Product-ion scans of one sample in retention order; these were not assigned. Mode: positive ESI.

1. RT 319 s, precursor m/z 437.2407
104.9923 44
177.1097 21
265.2572 18
284.2926 17
355.2580 100
405.3293 10
420.3700 9

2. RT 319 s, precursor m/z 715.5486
111.0834 7
125.0914 7
342.2952 15
368.2450 9
416.2668 100
494.3775 4
496.3990 87
497.3988 19
526.4077 77
631.0135 6
666.4933 7
697.4373 5

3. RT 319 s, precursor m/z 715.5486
337.2696 5
416.2660 26
496.3996 54
497.4043 15
526.4095 62
527.4135 14
565.0323 8
565.0685 7
634.2061 16
666.4990 18
715.5522 100

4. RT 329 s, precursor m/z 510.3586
71.0877 12
84.0516 11
113.1328 7
163.1499 4
177.1257 14
181.0675 9
191.0534 15
191.1448 18
195.0461 53
197.0605 7
205.0663 18
223.0776 100
233.0616 99
251.0737 46
307.1313 8
451.2789 8
493.3326 7

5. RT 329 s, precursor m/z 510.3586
95.0837 26
104.9993 18
151.1488 16
167.0523 27
167.1072 6
180.1087 14
189.1622 26
191.0535 11
191.1370 12
195.0463 27
199.2062 18
219.1326 8
223.0811 48
251.0723 29
253.1669 20
269.0840 10
409.2624 7
437.2708 87
438.2669 11
465.3405 47
493.3333 100
493.3962 5
494.3335 13

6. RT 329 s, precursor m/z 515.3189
193.0672 17
284.1781 18
427.1313 14
515.3173 100

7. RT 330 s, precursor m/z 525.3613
89.0611 11
285.1481 10
313.1760 6
327.2049 11
409.3418 13
525.3618 100

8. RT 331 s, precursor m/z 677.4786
341.2042 12
513.1287 4
515.2358 7
630.3487 5
677.4741 100

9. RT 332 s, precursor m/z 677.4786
72.0810 22
136.0810 13
167.1411 32
319.2197 8
397.2360 5
560.5004 10
659.5270 5
677.4752 100

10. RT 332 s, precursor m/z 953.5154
143.0872 14
286.9883 18
459.2133 35
791.5125 5
888.5925 4
953.5132 100

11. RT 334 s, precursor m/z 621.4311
81.0668 5
107.0859 24
124.9971 10
173.0494 3
317.2092 6
339.2898 7
525.8932 7
621.4301 100

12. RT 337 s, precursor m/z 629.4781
167.1084 5
313.2733 10
319.2247 4
595.4737 11
612.4799 8
629.4741 100

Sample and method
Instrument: 6560 Q-TOF LC/MS
Study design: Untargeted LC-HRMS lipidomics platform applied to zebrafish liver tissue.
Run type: pooled QC
Data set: Lipidomics of zebrafish liver tissues
Accession: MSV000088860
